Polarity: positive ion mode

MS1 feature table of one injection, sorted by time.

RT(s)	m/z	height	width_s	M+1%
1009	657.610	1.4e1	6	-
1009	167.037	8.1e0	5	-
1009	513.406	6.1e0	5	-
1009	588.553	3.3e1	5	-
1009	217.111	2.9e1	8	-
1009	744.746	1.6e1	4	-
1009	124.096	9.1e0	5	-
1010	604.584	3.9e1	7	-
1010	563.538	2.5e1	10	-
1010	520.488	2.2e1	13	-
1010	634.641	4.2e1	6	-
1010	393.307	4.1e1	8	-
1010	688.686	3.6e1	8	-
1010	414.285	3.1e1	6	-
1010	103.964	1.9e1	6	-
1010	498.520	1.4e1	4	-
1010	721.745	1.0e1	5	-
1011	632.622	4.7e1	12	-
1011	568.599	3.9e1	5	-
1011	536.528	2.9e1	9	-
1011	670.623	2.1e1	4	-
1011	508.496	2.0e1	4	-
1011	102.092	1.9e1	5	-
1011	542.574	1.6e1	3	-
1012	102.130	4.4e1	5	-
1012	636.650	3.8e1	6	-
1012	197.981	7.1e0	4	-
1012	607.601	3.6e1	6	-
1012	673.642	2.2e1	5	-
1012	149.029	2.1e1	6	-
1012	703.697	1.9e1	7	-
1012	406.333	1.8e1	4	-
1012	528.553	1.4e1	4	-
1013	664.672	3.7e1	5	-
1013	583.600	1.7e1	6	-
1013	626.658	1.5e1	4	-
1013	142.099	5.7e0	3	-
1013	618.600	4.3e1	6	-
1013	554.569	3.8e1	9	-
1013	652.661	3.5e1	6	-
1013	674.657	3.2e1	8	-
1013	574.538	2.4e1	9	-
1013	628.596	1.8e1	4	-
1013	399.315	1.7e1	10	-
1013	625.664	1.2e1	7	-
1013	768.698	9.1e0	6	-
1014	660.647	3.5e1	7	-
1014	637.637	2.6e1	4	-
1014	681.738	1.7e1	4	-
1014	124.088	9.1e0	5	-
1014	147.937	8.1e0	4	-
1014	616.588	3.5e1	10	-
1014	659.629	2.9e1	4	-
1014	573.519	2.1e1	5	-
1014	927.261	1.0e1	5	-
1015	662.664	3.6e1	6	-
1015	649.658	2.4e1	4	-
1015	702.697	2.0e1	11	-
1015	359.243	1.8e1	8	-
1015	566.570	3.7e1	5	-
1015	549.524	2.4e1	5	-
1015	532.481	1.4e1	6	-
1015	492.462	1.0e1	6	-
1016	552.556	4.3e1	11	-
1016	593.595	3.7e1	6	-
1016	630.601	3.3e1	5	-
1016	568.589	3.1e1	6	-
1016	631.615	2.8e1	3	-
1016	570.487	2.5e1	4	-
1016	551.545	2.5e1	10	-
1016	688.694	2.5e1	4	-
1016	610.630	4.3e1	9	-
1016	562.542	3.0e1	8	-
1016	609.606	3.0e1	6	-
1016	579.561	2.8e1	4	-
1016	522.512	2.7e1	4	-
1016	560.527	2.1e1	6	-
1017	644.611	3.8e1	4	-
1017	686.660	2.6e1	5	-
1017	647.629	2.5e1	3	-
1017	565.555	2.4e1	4	-
1017	656.622	2.4e1	5	-
1017	539.531	2.1e1	4	-
1017	569.595	2.1e1	4	-
1017	668.636	1.9e1	5	-
1017	484.507	1.5e1	5	-
1017	229.141	1.2e1	4	-
1017	171.155	1.4e1	6	-
1017	693.705	1.4e1	5	-
1017	480.473	1.0e1	3	-
1017	541.550	9.1e0	5	-
1017	256.260	7.1e0	6	-
1018	586.537	2.6e1	7	-
1018	570.457	1.9e1	5	-
1018	716.718	1.9e1	5	-
1018	546.523	1.5e1	5	-
1019	240.238	2.4e1	3	-
1019	563.529	1.5e1	3	-
1019	498.521	1.4e1	5	-
1019	360.335	4.8e1	2	-
1019	193.167	4.5e1	4	-
1019	175.156	3.7e1	5	-
1019	303.312	3.3e1	4	-
1019	173.139	2.0e1	3	-
1019	199.188	1.0e1	5	-
1019	352.326	7.4e0	5	-
1020	575.555	2.3e1	4	-
1020	547.480	1.4e1	3	-
1020	394.304	1.1e1	4	-
1020	536.512	3.1e1	4	-
1020	673.643	2.1e1	5	-
1021	103.961	2.0e1	7	-
1022	607.593	3.3e1	4	-
1022	746.750	1.2e1	4	-
1022	644.626	3.2e1	5	-
1022	506.470	1.7e1	5	-
1022	559.500	1.6e1	4	-
1022	544.493	1.4e1	5	-
1022	170.104	1.0e1	5	-
1023	605.582	4.8e1	4	-
1023	624.649	4.1e1	6	-
1023	650.662	4.1e1	4	-
1023	704.714	2.9e1	4	-
1023	693.688	2.8e1	3	-
1023	714.685	2.4e1	4	-
1023	443.344	2.2e1	7	-
1023	521.501	2.1e1	6	-
1023	662.674	4.1e1	3	-
1023	182.197	3.9e1	24	-
1023	688.669	3.7e1	5	-
1023	574.548	2.9e1	3	-
1023	600.548	2.8e1	3	-
1023	512.532	2.7e1	4	-
1023	523.513	2.3e1	3	-
1023	629.582	2.1e1	14	-
1023	527.447	1.5e1	10	-
1023	745.741	1.4e1	6	-
1023	687.647	1.4e1	4	-
1023	697.677	1.4e1	4	-
1024	579.570	3.6e1	6	-
1024	399.313	1.9e1	3	-
1024	129.993	1.5e1	5	-
1024	136.027	1.2e1	4	-
1024	147.935	1.1e1	5	-
1024	616.588	4.2e1	7	-
1024	632.627	4.2e1	4	-
1024	652.677	3.5e1	4	-
1024	672.644	3.3e1	5	-
1024	700.679	2.3e1	10	-
1024	419.313	2.2e1	4	-
1025	576.561	4.7e1	5	-
1025	607.602	4.5e1	7	-
1025	524.531	3.0e1	5	-
1025	149.029	1.6e1	5	-
1025	392.298	1.5e1	3	-
1025	746.546	1.3e1	5	-
1025	581.582	4.6e1	5	-
1025	664.666	4.5e1	6	-
1025	391.298	3.4e1	8	-
1025	649.651	3.3e1	7	-
1025	628.575	3.2e1	4	-
1025	627.566	2.4e1	7	-
1025	265.970	2.1e1	8	-
1025	519.499	1.4e1	4	-
1025	756.710	1.3e1	3	-
1026	630.607	4.1e1	8	-
1026	413.280	3.9e1	12	-
1026	546.508	3.0e1	9	-
1026	537.530	2.8e1	5	-
1026	686.684	2.4e1	4	-
1026	744.516	2.1e1	4	-
1026	625.659	2.0e1	4	-
1026	438.389	1.1e1	4	-
1026	588.549	3.9e1	9	-
1026	759.773	9.6e0	5	-
1027	644.614	3.5e1	6	-
1027	617.594	3.3e1	5	-
1027	508.489	2.3e1	5	-
1027	525.541	2.2e1	3	-
1027	591.562	4.5e1	3	-
1027	743.525	3.9e1	4	-
1027	587.534	3.3e1	6	-
1027	534.498	2.9e1	4	-
1027	679.679	2.5e1	4	-
1027	129.991	2.0e1	4	-
1027	754.727	1.8e1	4	-
1027	149.033	1.7e1	3	-
1027	726.702	1.4e1	4	-
1027	769.749	1.3e1	3	-
1028	522.511	3.4e1	4	-
1028	601.549	3.2e1	6	-
1028	643.607	2.4e1	8	-
1028	102.092	2.1e1	7	-
1028	731.762	1.3e1	3	-
1028	635.634	4.5e1	11	-
1028	553.551	3.9e1	5	-
1028	684.213	3.4e1	5	-
1028	727.673	1.5e1	5	-
1029	678.676	4.3e1	5	-
1029	658.633	3.7e1	4	-
1029	633.606	3.5e1	4	-
1029	677.673	2.9e1	9	-
1029	794.791	6.1e0	7	-
1029	567.560	4.1e1	4	-
1029	574.540	4.0e1	11	-
1029	675.664	3.0e1	11	-
1029	496.496	2.7e1	4	-
1029	535.507	2.5e1	5	-
1029	689.668	2.5e1	5	-
1029	559.502	2.0e1	12	-
1029	768.726	1.4e1	3	-
1029	331.219	1.2e1	8	-
1030	551.546	3.2e1	9	-
1030	685.217	3.1e1	6	-
1030	441.306	2.6e1	5	-
1030	507.476	1.9e1	7	-
1030	468.465	9.6e0	4	-
1030	715.221	9.1e0	5	-
1030	477.431	9.1e0	4	-
1030	666.689	4.6e1	4	-
1030	619.596	4.4e1	10	-
1030	649.643	3.7e1	7	-
1030	671.624	1.8e1	6	-
1030	452.415	1.6e1	6	-
1030	543.481	1.2e1	8	-
1031	526.535	3.5e1	4	-
1031	534.503	3.4e1	7	-
1031	583.604	2.7e1	6	-
1031	573.512	2.1e1	7	-
1031	304.990	2.1e1	5	-
1031	693.688	1.9e1	5	-
1031	506.477	1.8e1	3	-
1031	556.574	2.5e1	3	-
1031	653.673	2.3e1	4	-
1031	742.719	1.8e1	6	-
1031	517.458	1.4e1	6	-
1032	623.632	4.0e1	15	-
1032	600.554	3.4e1	9	-
1032	326.890	1.5e1	4	-
1032	439.396	9.7e0	5	-
1033	595.605	4.8e1	9	-
1033	603.573	4.1e1	4	-
1033	553.561	3.6e1	12	-
1033	726.695	2.0e1	6	-
1033	532.506	1.9e1	4	-
1033	698.239	1.5e1	4	-
1033	503.448	1.1e1	3	-
1033	146.986	4.2e1	8	-
1033	481.466	1.1e1	3	-
1033	541.443	9.1e0	4	-
1034	588.542	4.4e1	5	-
1034	633.615	3.7e1	11	-
1034	731.720	2.5e1	3	-
1034	639.564	2.3e1	4	-
1034	304.971	1.1e1	3	-
1034	688.682	4.5e1	10	-
1034	587.534	3.2e1	7	-
1034	714.681	2.6e1	5	-
1034	639.649	2.5e1	5	-
1034	419.326	2.4e1	6	-
1034	599.534	2.2e1	5	-
1034	520.494	2.1e1	7	-
1035	628.593	3.1e1	6	-
1035	655.599	2.7e1	6	-
1035	519.480	2.3e1	6	-
1035	630.596	4.7e1	9	-
1035	647.632	3.8e1	5	-
1035	526.548	3.8e1	5	-
1035	215.137	2.5e1	7	-
1035	575.414	2.2e1	8	-
1035	229.144	1.5e1	3	-
1035	124.091	1.4e1	6	-
1036	692.699	4.3e1	5	-
1036	615.567	3.1e1	4	-
1036	696.665	3.0e1	6	-
1036	105.961	1.2e1	4	-
1036	562.545	4.7e1	16	-
1036	577.548	4.5e1	6	-
1036	674.655	4.3e1	16	-
1036	443.339	2.9e1	5	-
1036	487.388	2.9e1	4	-
1036	421.343	1.8e1	6	-
1037	660.642	4.7e1	6	-
1037	399.319	3.5e1	7	-
1037	547.515	3.3e1	4	-
1037	575.535	3.1e1	5	-
1037	438.398	1.9e1	3	-
1037	724.694	1.8e1	5	-
1037	541.448	1.5e1	4	-
1037	422.387	1.4e1	5	-
1037	607.604	4.5e1	6	-
1037	591.563	4.4e1	5	-
1037	684.650	2.6e1	11	-
1037	512.516	2.6e1	4	-
1037	645.616	2.5e1	3	-
1037	441.311	2.2e1	3	-
1037	541.569	1.9e1	6	-
1037	406.331	1.8e1	5	-
1037	927.262	1.3e1	7	-
1038	522.508	3.0e1	13	-
1038	532.492	2.7e1	2	-
1038	572.508	2.6e1	4	-
1038	665.658	3.2e1	5	-
1038	510.507	3.1e1	9	-
1038	111.025	9.1e0	8	-
1039	579.566	3.6e1	8	-
1039	629.583	3.4e1	8	-
1039	565.559	3.4e1	8	-
1039	265.972	2.7e1	10	-
1039	520.503	2.4e1	6	-
1039	507.473	1.7e1	4	-
1039	259.157	1.4e1	5	-
1039	688.671	3.7e1	3	59
1039	714.669	3.1e1	6	-
1039	217.118	2.0e1	5	-
1039	685.658	1.8e1	5	-
1039	493.470	1.3e1	5	-
1039	663.484	1.3e1	6	-
1039	503.430	1.2e1	4	-
1040	690.690	4.3e1	11	-
1040	670.618	2.8e1	3	-
1040	561.526	2.5e1	5	-
1040	736.738	1.7e1	4	-
1040	569.482	1.0e1	6	-
1040	421.351	8.1e0	4	-
1040	536.521	4.7e1	14	-
1040	512.529	3.6e1	5	-
1041	630.604	4.7e1	10	-
1041	576.559	4.6e1	5	-
1041	567.580	3.8e1	3	-
1041	551.536	3.2e1	6	-
1041	583.604	2.9e1	13	-
1041	494.468	2.6e1	16	-
1041	597.634	2.4e1	5	-
1041	685.645	2.3e1	5	-
1041	215.132	1.9e1	6	-
1041	734.780	1.3e1	3	-
1041	700.665	3.0e1	7	-
1041	702.701	2.9e1	7	-
1041	102.094	2.3e1	10	-
1041	545.486	2.0e1	5	-
1041	466.433	1.6e1	5	-
1041	124.091	9.4e0	3	-
1042	658.629	4.7e1	14	-
1042	617.592	4.7e1	6	-
1042	273.176	3.1e1	4	-
1042	525.531	2.5e1	8	-
1042	561.518	2.4e1	7	-
1042	602.577	4.6e1	5	-
1042	601.544	2.8e1	6	-
1042	391.296	2.0e1	4	-
1042	640.690	1.9e1	5	-
1042	489.412	1.3e1	5	-
1043	554.566	4.3e1	5	-
1043	217.111	2.5e1	12	-
1043	607.615	4.6e1	5	-
1043	698.665	2.3e1	6	-
1043	772.757	1.6e1	3	-
1043	304.986	1.4e1	7	-
1043	653.710	9.1e0	3	-
1044	591.576	3.6e1	5	-
1044	642.609	3.1e1	8	-
1044	661.644	2.7e1	6	-
1044	498.508	2.1e1	12	-
1044	331.211	1.5e1	5	-
1044	105.962	1.0e1	4	-
1044	595.610	4.1e1	4	-
1044	526.430	2.0e1	4	-
1044	464.441	1.1e1	4	-
1045	589.556	3.3e1	3	-
1045	654.611	2.6e1	6	-
1045	555.584	1.8e1	5	-
1045	530.484	1.4e1	3	-
1045	635.634	4.1e1	5	-
1045	581.586	4.1e1	4	-
1045	669.628	2.7e1	8	-
1045	537.520	2.6e1	10	-
1046	568.578	4.4e1	5	-
1046	560.518	3.8e1	11	-
1046	656.614	2.7e1	5	-
1046	549.523	2.6e1	4	-
1046	598.631	2.3e1	5	-
1046	103.965	2.1e1	4	-
1046	607.588	4.2e1	5	-
1046	577.552	3.7e1	2	-
1047	565.556	3.9e1	11	-
1047	399.317	1.9e1	4	-
1047	707.515	1.0e1	5	-
1047	147.936	7.1e0	4	-
1047	706.710	3.2e1	6	-
1047	587.540	2.7e1	4	-
1047	533.492	1.8e1	2	-
1047	683.657	1.7e1	3	-
1047	715.668	1.7e1	4	-
1047	149.029	8.1e0	12	-
1048	593.583	4.4e1	5	-
1048	553.551	3.7e1	8	-
1048	563.540	3.6e1	18	-
1048	597.622	3.6e1	7	-
1048	551.540	3.4e1	5	-
